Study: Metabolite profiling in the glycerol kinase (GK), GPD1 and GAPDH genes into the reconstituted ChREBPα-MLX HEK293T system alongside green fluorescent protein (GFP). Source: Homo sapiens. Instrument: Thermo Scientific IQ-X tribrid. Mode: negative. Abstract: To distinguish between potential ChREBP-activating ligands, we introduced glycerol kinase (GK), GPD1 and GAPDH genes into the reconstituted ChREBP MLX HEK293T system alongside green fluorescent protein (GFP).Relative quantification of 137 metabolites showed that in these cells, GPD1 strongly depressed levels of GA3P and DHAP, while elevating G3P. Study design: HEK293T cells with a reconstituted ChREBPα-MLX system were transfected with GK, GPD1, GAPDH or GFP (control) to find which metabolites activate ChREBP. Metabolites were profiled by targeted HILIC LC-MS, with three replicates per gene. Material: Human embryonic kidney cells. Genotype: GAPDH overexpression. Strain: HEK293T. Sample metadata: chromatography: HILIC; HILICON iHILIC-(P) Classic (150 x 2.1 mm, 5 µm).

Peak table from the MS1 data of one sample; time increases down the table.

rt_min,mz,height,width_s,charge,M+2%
8.53,334.879,4.6e4,9,-,-
8.53,314.905,4.0e4,12,-,-
8.53,232.902,3.6e4,14,-,-
8.53,475.989,2.6e4,8,-,-
8.53,220.884,2.5e4,8,-,-
8.53,496.863,2.5e4,9,-,-
8.53,140.917,2.5e4,9,-,-
8.53,236.903,2.4e4,8,-,-
8.53,399.046,2.2e4,8,-,-
8.53,412.882,2.1e4,8,-,-
8.53,168.521,2.1e4,9,-,-
8.53,610.799,2.1e4,8,-,-
8.53,397.890,1.9e4,8,-,-
8.56,174.947,8.3e4,15,-,-
8.56,96.966,7.0e4,9,-,-
8.56,158.925,6.8e4,9,-,-
8.56,330.879,6.5e4,9,-,-
8.56,428.856,4.9e4,9,-,-
8.56,390.900,4.9e4,9,-,-
8.56,246.073,4.6e4,9,1,-
8.56,285.019,3.4e4,12,-,-
8.56,140.977,2.8e4,12,-,-
8.56,347.040,2.5e4,8,-,-
8.56,134.943,2.0e4,9,-,-
8.56,187.001,1.8e4,11,-,-
8.56,400.956,1.6e4,12,-,-
8.56,526.832,1.6e4,8,-,-
8.56,573.966,1.4e4,8,-,-
8.56,488.877,1.3e4,6,-,-
8.56,445.016,1.3e4,6,-,-
8.58,96.973,1.1e5,14,-,-
8.58,621.975,4.6e4,6,-,-
8.58,194.955,3.3e4,11,-,-
8.58,96.975,3.1e4,14,-,-
8.58,96.976,2.3e4,8,-,-
8.58,96.977,2.2e4,12,-,-
8.58,643.947,2.0e4,8,-,-
8.58,412.869,1.5e4,8,-,-
8.61,346.056,1.1e5,8,1,-
8.61,239.077,1.1e5,8,1,-
8.61,96.973,1.0e5,9,-,-
8.61,215.033,8.3e4,9,1,32
8.61,231.027,6.4e4,7,-,-
8.61,853.050,5.7e4,6,-,-
8.61,117.019,5.5e4,20,-,-
8.61,141.019,2.9e4,9,-,-
8.61,159.030,2.8e4,9,-,-
8.61,205.052,2.8e4,9,-,-
8.61,359.119,2.2e4,8,-,-
8.61,290.967,2.1e4,8,-,-
8.61,329.004,2.1e4,7,-,-
8.61,545.968,2.0e4,6,-,-
8.61,561.954,1.9e4,9,-,-
8.61,659.931,1.8e4,9,-,-
8.61,225.061,1.6e4,11,-,-
8.61,106.505,1.6e4,8,-,-
8.61,230.991,1.5e4,9,-,-
8.61,760.085,1.3e4,6,-,-
8.61,106.507,1.2e4,8,-,-
8.63,88.040,1.5e5,9,-,-
8.63,321.063,1.1e5,9,1,-
8.63,207.044,3.9e4,9,-,-
8.63,216.928,2.9e4,14,-,-
8.63,320.067,2.6e4,11,-,-
8.63,159.011,2.1e4,7,-,-
8.63,140.012,1.8e4,11,-,-
8.63,294.993,1.6e4,6,-,-
8.63,237.980,1.4e4,12,-,-
8.63,198.918,1.3e4,17,-,-
8.63,314.989,1.2e4,9,-,-
8.63,299.015,1.2e4,6,-,-
8.66,146.046,2.0e5,6,1,-
8.66,71.014,1.8e5,9,-,-
8.66,124.007,1.5e5,6,-,-
8.66,72.993,3.9e4,9,-,-
8.66,118.951,3.2e4,15,-,-
8.66,132.868,2.5e4,5,-,-
8.66,99.009,2.1e4,56,-,-
8.66,115.008,1.7e4,11,-,-
8.66,130.062,1.6e4,14,-,-
8.66,214.048,1.6e4,14,-,-
8.68,238.977,5.2e4,12,-,-
8.71,266.967,1.0e5,12,-,-
8.71,261.109,6.2e4,6,-,-
8.71,322.044,5.7e4,8,-,-
8.71,302.979,5.1e4,14,1,-
8.71,371.019,3.1e4,6,-,-
8.71,197.895,3.0e4,6,-,-
8.71,268.997,2.9e4,9,-,-
8.71,243.098,2.2e4,6,-,-
8.71,310.998,1.6e4,5,-,-
8.71,185.057,1.4e4,12,-,-
8.71,194.900,1.4e4,5,-,-
8.71,182.997,1.3e4,8,-,-
8.71,198.992,1.3e4,8,-,-
8.74,216.981,6.8e4,9,-,-
8.74,149.009,3.8e4,9,-,-
8.74,96.960,3.2e4,17,-,-
8.74,268.916,2.7e4,9,-,-
8.76,124.007,1.6e5,6,-,-
